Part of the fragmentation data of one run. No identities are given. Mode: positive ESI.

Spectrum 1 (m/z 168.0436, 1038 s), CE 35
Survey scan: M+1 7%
60.0119 17
78.0225 22
84.0119 72
95.0606 13
96.0330 18
100.0248 19
101.0254 33
102.0223 860
104.0014 59
118.0352 22
119.0359 20
120.0326 650
121.0153 19
122.0119 299
125.0379 66
127.0173 35
139.0252 12
140.0040 25
140.0222 169
140.0343 27
143.0486 63
143.8357 10
144.0312 19
145.0277 999
151.1230 12
163.0202 57
163.0381 341
168.0435 139

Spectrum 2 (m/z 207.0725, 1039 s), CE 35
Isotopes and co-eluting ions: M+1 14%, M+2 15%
73.0017 65
82.0144 99
90.9413 62
100.0247 275
107.9375 70
118.0351 209
120.0145 68
143.0302 999
161.0406 244
166.0461 174
198.9713 82

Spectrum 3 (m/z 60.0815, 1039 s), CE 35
53.0030 45
60.0815 999

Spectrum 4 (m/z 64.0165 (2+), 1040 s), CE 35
52.2368 761
60.2391 991
66.7220 912
70.0127 842
71.2547 907
72.7738 999
74.0156 922
75.8214 916
88.4374 940
96.0892 933
128.5160 938

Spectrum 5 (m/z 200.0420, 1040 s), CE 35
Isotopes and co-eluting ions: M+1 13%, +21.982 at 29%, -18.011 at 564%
61.0827 47
64.9223 44
81.9075 54
99.9711 52
117.9813 77
117.9894 67
132.1329 56
132.9661 93
134.0124 141
134.9636 120
134.9991 104
135.9930 89
135.9998 631
150.9764 226
152.9741 214
153.0095 182
154.0102 591
159.0157 647
168.9872 93
170.9845 81
176.0254 159
176.9517 68
177.0262 999
178.0051 70
182.0319 114
194.9870 342
200.0424 107

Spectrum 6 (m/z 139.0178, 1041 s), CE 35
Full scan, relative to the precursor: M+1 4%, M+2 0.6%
56.9656 999
66.9463 88
97.9918 329
116.0022 176
134.0127 105

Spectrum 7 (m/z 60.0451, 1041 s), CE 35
60.0451 999
60.0582 240
60.0645 735
60.0815 160

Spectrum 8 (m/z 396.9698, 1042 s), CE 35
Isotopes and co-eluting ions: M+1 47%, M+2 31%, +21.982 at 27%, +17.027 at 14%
50.9654 164
58.0037 159
75.8983 172
82.9561 199
90.0245 169
170.0239 150
170.9512 152
192.9894 999
204.1039 174
208.9362 151
211.0000 637
216.0054 861
217.2357 450
217.2491 871
234.0161 529
239.0213 364
277.8435 175
280.9011 210
326.8864 212
370.8966 300

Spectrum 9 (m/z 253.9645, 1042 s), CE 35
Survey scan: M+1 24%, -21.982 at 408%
82.9844 43
93.9009 44
113.1414 37
143.1293 44
212.9381 886
220.9516 45
230.9486 999
248.9469 600
253.9645 160

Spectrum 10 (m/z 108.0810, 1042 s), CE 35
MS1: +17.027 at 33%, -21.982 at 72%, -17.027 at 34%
86.9798 21
92.9724 16
104.1119 16
108.0812 999

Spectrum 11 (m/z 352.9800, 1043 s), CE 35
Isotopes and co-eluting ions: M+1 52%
51.0335 121
60.0814 108
99.1159 114
105.0896 129
118.0425 117
167.1539 112
184.9105 114
192.9895 999
211.0000 851
215.1476 122
216.0051 853
220.0846 379
234.0160 650
239.0214 339
251.2945 115
326.8849 208

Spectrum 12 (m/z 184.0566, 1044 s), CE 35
60.9585 37
75.9436 20
82.0145 33
100.0249 82
111.0558 26
117.0512 390
118.0351 284
118.9860 30
119.9876 75
119.9954 35
120.0327 38
135.0615 346
135.9996 33
136.0456 239
136.9965 272
137.9973 791
140.0670 32
143.0034 40
143.0302 210
143.0485 46
153.0094 41
154.0106 51
155.0068 378
156.0077 999
160.0125 83
161.0134 306
161.0407 587
161.0584 111
167.1375 31
178.0228 129
179.0238 450
179.0511 225
179.0692 58
184.0567 70

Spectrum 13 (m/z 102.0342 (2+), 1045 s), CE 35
50.8254 26
51.0577 32
56.9656 513
57.5891 30
58.0659 121
59.0612 48
60.9584 999
61.9282 35
67.5106 192
68.6088 27
69.6309 30
69.6858 28
70.0132 55
72.0815 65
72.6481 37
72.7242 39
74.0607 138
74.0971 259
75.9127 29
76.5157 149
78.9977 41
79.0185 635
79.2714 32
79.2875 27
84.0449 36
88.0237 442
88.3352 29
90.5262 140
95.7854 31
97.0081 261
99.5316 68
107.8983 28
120.0237 67
120.0326 63
124.1998 27
140.9968 29

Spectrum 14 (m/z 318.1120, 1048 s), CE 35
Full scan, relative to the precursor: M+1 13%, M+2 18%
54.0508 13
56.0637 14
77.0238 14
82.0988 16
113.9892 16
128.0556 26
138.0901 17
146.0662 38
185.8567 14
201.0068 69
216.0181 18
219.0172 95
230.0330 126
234.0274 28
248.0438 453
253.0484 21
254.0332 239
254.0692 15
258.8479 14
268.0493 86
270.0644 244
272.0439 107
272.0798 193
277.0491 27
277.0859 34
286.0594 63
288.0749 193
290.0904 796
293.0802 30
295.0651 30
295.0960 798
313.1064 999
318.1122 172

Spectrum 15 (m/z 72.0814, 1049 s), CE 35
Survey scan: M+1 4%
55.0550 139
56.0502 6
57.0581 46
72.0814 999

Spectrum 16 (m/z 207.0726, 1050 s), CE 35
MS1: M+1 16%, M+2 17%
52.9688 56
100.0246 265
118.0352 164
120.0144 101
143.0301 999
161.0408 260
166.0464 121
178.1242 67

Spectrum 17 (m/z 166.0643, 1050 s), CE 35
58.0146 22
76.0250 13
82.0144 214
84.0119 99
100.0247 773
101.0255 20
102.0040 92
102.0223 507
118.0351 344
119.0358 18
120.0143 263
120.0326 362
123.0404 34
125.0197 63
125.0380 55
138.0249 72
138.0431 54
141.0508 17
143.0301 999
161.0407 249
161.0589 74

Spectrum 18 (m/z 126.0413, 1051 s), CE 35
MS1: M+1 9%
82.0700 81
84.9603 98
85.0514 171
101.0254 859
102.0224 999
103.0255 936
119.0356 439
120.0140 139
120.0327 824
121.0150 604
121.0359 846
126.0411 103

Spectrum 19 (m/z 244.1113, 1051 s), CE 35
51.9306 33
58.9267 37
60.0815 426
100.0249 40
142.0091 35
143.0274 476
149.0759 35
153.0115 313
177.0265 49
185.0380 380
197.0617 83
197.9924 59
202.9983 43
204.8309 45
212.0854 42
220.2378 88
226.1795 68
244.1113 999

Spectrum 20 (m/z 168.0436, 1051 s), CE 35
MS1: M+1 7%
72.0089 10
78.0223 29
84.0118 81
100.0248 24
101.0254 22
102.0223 770
104.0015 23
118.0351 22
119.0359 21
120.0326 604
122.0119 299
125.0379 77
126.0776 17
127.0174 29
140.0036 24
140.0222 145
143.0485 75
144.0309 19
145.0277 999
162.0418 12
163.0200 68
163.0381 311
168.0436 130

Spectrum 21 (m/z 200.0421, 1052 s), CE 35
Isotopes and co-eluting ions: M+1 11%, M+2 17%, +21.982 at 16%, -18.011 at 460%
56.9653 62
74.0256 50
86.8719 47
99.9709 78
109.8879 53
116.0021 57
117.9813 78
131.9543 47
132.9660 119
133.9422 60
134.0125 101
134.9634 66
134.9989 152
135.9915 75
135.9998 583
148.8067 49
150.9765 265
152.9739 270
153.0094 118
154.0102 789
157.8932 51
158.0145 81
159.0090 86
159.0158 612
168.9870 115
170.0560 50
176.0252 117
177.0263 999
194.9872 277
200.0426 145

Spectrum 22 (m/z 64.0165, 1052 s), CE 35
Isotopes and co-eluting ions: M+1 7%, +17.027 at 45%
50.0069 802
55.3201 786
59.7401 999
59.8704 899

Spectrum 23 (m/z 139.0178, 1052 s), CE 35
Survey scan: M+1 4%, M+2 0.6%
56.9656 999
59.9626 66
63.9649 65
97.9917 105
116.0022 168
134.0130 86

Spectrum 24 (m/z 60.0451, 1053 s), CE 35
60.0452 999
60.0582 255
60.0645 762

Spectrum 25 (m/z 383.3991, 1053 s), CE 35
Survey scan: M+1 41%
58.9668 273
71.9704 289
87.0678 284
88.0008 291
109.0564 257
109.0869 311
193.1339 429
203.0542 282
248.9470 501
266.9573 847
267.9588 404
289.9730 375
290.9244 999
307.9395 329
308.9357 637

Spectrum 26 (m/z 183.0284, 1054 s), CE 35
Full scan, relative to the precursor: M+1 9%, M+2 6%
110.0716 49
118.9860 47
134.9990 25
135.9923 19
135.9998 42
136.9964 839
142.0018 15
142.0517 11
153.0094 34
154.0101 45
155.0068 999
157.0110 15
159.0157 11
160.0123 354
160.0624 15
166.1337 28
176.0251 16
177.0260 15
178.0228 510
183.0283 35

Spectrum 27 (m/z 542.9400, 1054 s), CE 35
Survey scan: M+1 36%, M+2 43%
59.7495 369
134.2385 356
156.6428 334
236.0600 352
250.9800 999
483.1189 370

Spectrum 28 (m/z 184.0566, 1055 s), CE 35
51.9388 24
60.9584 46
65.9481 25
82.0143 29
82.9213 25
100.0248 114
110.0715 25
111.0555 36
117.0511 444
118.0351 228
119.9875 102
119.9953 26
120.0145 32
135.0615 380
135.9996 84
136.0455 226
136.9964 328
137.9712 29
137.9974 879
138.0432 56
140.0672 32
143.0301 180
143.0486 100
154.0103 71
155.0068 406
156.0078 999
160.0123 71
161.0133 306
161.0406 613
161.0590 151
161.0654 31
172.0421 29
178.0226 135
179.0238 519
179.0511 213
184.0568 71

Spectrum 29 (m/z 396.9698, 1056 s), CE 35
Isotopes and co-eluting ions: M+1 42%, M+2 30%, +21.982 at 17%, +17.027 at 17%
85.9565 126
91.0468 125
192.9895 418
210.9999 355
216.0052 601
217.2287 999
234.0159 398
239.0207 395
258.9972 132
301.9774 170
326.8847 174
370.8972 147

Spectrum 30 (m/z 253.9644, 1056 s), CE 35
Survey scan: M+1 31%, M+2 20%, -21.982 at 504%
62.0815 40
72.9756 47
102.8526 40
196.0618 36
207.9784 40
212.9384 957
226.9826 54
230.9487 999
248.9468 510
253.9651 163

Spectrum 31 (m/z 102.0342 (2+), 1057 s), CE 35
53.5569 28
56.0118 29
56.9656 535
58.0659 115
59.0611 58
60.9584 999
67.5106 231
67.6195 31
68.1835 29
69.9947 29
70.0133 73
72.0814 37
74.0607 103
74.0971 303
76.5157 109
78.9688 41
79.0185 673
80.7828 30
83.2816 31
84.0451 35
85.8828 30
88.0237 312
89.1915 34
90.5263 114
97.0081 273
97.0288 40
99.5315 33
120.0238 85
120.0329 57
136.5975 31
188.2329 30
196.4819 32
199.7948 30
199.9144 29

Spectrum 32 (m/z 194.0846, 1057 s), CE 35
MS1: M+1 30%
57.0105 19
58.0660 108
71.0736 77
72.0815 663
102.0403 29
123.0113 186
135.0441 446
141.0216 38
147.0802 35
148.0456 60
149.0598 35
155.9494 21
165.0167 18
166.0564 23
171.0615 79
177.1136 21
186.1628 20
189.0717 46
194.0846 999

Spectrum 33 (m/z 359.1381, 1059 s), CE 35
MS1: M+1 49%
71.9587 151
220.0952 168
248.0436 417
282.9344 230
288.8923 293
290.0901 747
295.0955 407
306.9016 601
313.1057 999

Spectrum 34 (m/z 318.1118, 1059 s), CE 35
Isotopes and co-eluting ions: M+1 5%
59.9048 12
126.0454 12
128.0561 28
130.9973 12
146.0667 18
182.1821 15
201.0069 45
204.8651 13
212.1908 13
216.0175 14
219.0172 102
220.0805 49
230.0332 117
236.0225 17
248.0437 353
254.0331 237
254.0704 21
256.8035 14
268.0485 93
270.0644 162
271.0605 17
272.0438 188
272.0799 160
277.0857 23
286.0597 34
288.0745 166
290.0905 691
293.0809 25
295.0958 680
296.2373 13
313.1064 999
318.1120 137

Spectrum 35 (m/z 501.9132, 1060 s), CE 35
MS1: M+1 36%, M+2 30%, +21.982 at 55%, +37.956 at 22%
62.0436 245
174.1479 290
193.0194 260
224.7950 278
227.0171 327
250.9799 999
253.9776 390

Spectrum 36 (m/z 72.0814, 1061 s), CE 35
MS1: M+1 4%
55.0550 128
57.0581 44
72.0814 999

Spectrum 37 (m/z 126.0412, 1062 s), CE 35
73.0859 81
80.0381 75
80.1006 66
84.9275 65
84.9604 91
85.0515 150
100.0247 113
101.0253 573
102.0223 999
103.0256 860
119.0357 420
120.0327 776
121.0150 592
121.0360 503
126.0415 76

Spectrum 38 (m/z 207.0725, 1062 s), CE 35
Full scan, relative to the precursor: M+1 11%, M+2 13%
53.0428 69
72.0850 65
100.0247 392
118.0353 121
120.0145 87
128.0691 63
143.0301 999
161.0407 244
166.0461 98
166.7998 81
179.9476 63
204.9857 70

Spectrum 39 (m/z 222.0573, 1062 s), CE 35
55.0723 20
58.0659 23
98.0210 18
98.9319 21
107.0495 34
119.0494 21
134.9993 27
145.1748 20
153.0091 43
157.9816 35
158.0148 84
163.0391 27
172.9592 24
175.9921 47
176.0254 999
178.1221 24
180.9598 25
194.0359 72
195.9414 33
198.9710 65
199.0085 20
199.0415 241
219.2638 111
222.0568 31

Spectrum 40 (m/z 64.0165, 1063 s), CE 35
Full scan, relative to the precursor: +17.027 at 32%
51.7975 999
54.4991 903
56.6001 893
57.5411 990

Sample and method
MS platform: Q Exactive
Run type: standard
Method: HILIC positive mode DDA
Material: standard mix of compounds in water
Run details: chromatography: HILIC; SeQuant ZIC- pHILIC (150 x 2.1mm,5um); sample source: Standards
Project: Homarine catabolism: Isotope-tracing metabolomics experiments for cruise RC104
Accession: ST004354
